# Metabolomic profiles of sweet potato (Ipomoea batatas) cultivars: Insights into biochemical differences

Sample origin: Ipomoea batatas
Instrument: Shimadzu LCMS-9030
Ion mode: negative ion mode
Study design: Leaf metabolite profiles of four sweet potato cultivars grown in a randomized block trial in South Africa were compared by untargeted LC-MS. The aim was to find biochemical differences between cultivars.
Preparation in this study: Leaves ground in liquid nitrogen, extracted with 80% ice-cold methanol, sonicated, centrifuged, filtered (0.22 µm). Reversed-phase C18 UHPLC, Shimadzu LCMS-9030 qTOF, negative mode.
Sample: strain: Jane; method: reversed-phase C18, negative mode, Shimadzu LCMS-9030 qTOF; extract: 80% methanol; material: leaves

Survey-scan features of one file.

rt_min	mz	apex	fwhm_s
0.54	398.899	1.8e3	1
0.54	397.901	1.3e3	1
0.54	526.867	2.7e3	1
0.54	668.842	1.9e3	1
0.54	303.912	1.6e3	2
0.54	594.845	1.4e3	1
0.54	476.859	1.4e3	1
0.54	752.806	1.3e3	1
0.54	538.889	1.2e3	1
0.54	274.081	1.0e3	2
0.54	115.989	9.3e2	3
0.55	356.921	3.4e3	1
0.55	638.824	3.0e3	1
0.55	725.803	1.9e3	1
0.55	610.827	1.6e3	1
0.55	278.916	1.6e3	1
0.55	612.830	1.4e3	1
0.55	130.984	1.3e3	2
0.55	478.856	1.2e3	1
0.55	622.850	1.0e3	1
0.55	477.861	1.0e3	1
0.55	706.813	8.9e2	1
0.55	424.908	2.9e3	1
0.55	382.135	2.4e3	2
0.55	446.840	2.0e3	1
0.55	722.786	1.9e3	1
0.55	444.880	1.8e3	1
0.55	362.879	1.7e3	1
0.55	508.870	1.6e3	2
0.55	808.752	1.5e3	1
0.55	560.820	1.4e3	1
0.55	644.781	1.3e3	1
0.55	336.130	1.1e3	2
0.55	728.741	9.1e2	1
0.55	608.805	3.5e3	1
0.55	226.966	3.0e3	1
0.55	692.767	2.0e3	1
0.55	332.860	1.7e3	2
0.55	248.897	1.7e3	1
0.55	592.833	1.3e3	1
0.55	514.817	1.3e3	1
0.55	430.855	1.2e3	2
0.55	806.750	1.2e3	1
0.55	614.762	1.1e3	1
0.55	530.802	1.1e3	2
0.55	714.761	1.0e3	1
0.55	448.838	9.9e2	1
0.55	776.730	9.8e2	1
0.56	394.889	2.2e3	2
0.56	310.928	1.9e3	1
0.56	600.780	1.7e3	1
0.56	494.826	1.4e3	2
0.56	598.780	1.4e3	2
0.56	682.741	1.3e3	1
0.56	416.822	1.2e3	2
0.56	432.851	1.2e3	1
0.56	616.761	1.1e3	1
0.56	516.816	1.0e3	1
0.56	684.739	1.0e3	1
0.56	662.747	9.8e2	1
0.56	568.760	1.0e3	1
0.56	578.786	9.2e2	1
0.56	496.823	8.9e2	1
0.56	400.835	2.7e3	2
0.56	401.016	2.0e3	3
0.56	402.832	1.8e3	2
0.56	232.911	1.4e3	2
0.56	148.949	9.7e2	2
0.56	484.797	9.7e2	1
0.56	464.806	9.6e2	1
0.56	112.985	9.4e2	2
0.56	302.840	9.3e2	1
0.57	296.882	2.1e3	2
0.57	318.870	1.0e3	2
0.57	417.824	9.8e2	2
0.57	370.815	8.8e2	1
0.57	545.113	3.0e3	2
0.57	380.843	1.5e3	2
0.57	286.854	1.4e3	2
0.57	463.156	8.8e2	2
0.57	427.853	2.0e3	2
0.57	118.930	1.1e3	2
0.57	343.891	8.8e2	2
0.58	220.083	1.8e3	3
0.58	555.039	1.5e3	2
0.58	145.949	1.5e3	3
0.58	113.024	1.2e3	2
0.58	455.100	8.8e2	1
0.59	462.155	2.5e3	3
0.59	299.098	2.3e3	4
0.59	259.043	1.5e3	1
0.59	388.999	1.4e3	1
0.59	162.939	1.4e3	3
0.59	545.010	1.2e3	2
0.59	488.066	1.4e3	2
0.59	535.084	1.2e3	3
0.59	425.072	9.4e2	3
0.60	453.118	3.0e3	2
0.60	253.093	1.6e3	4
0.60	119.034	1.2e3	4
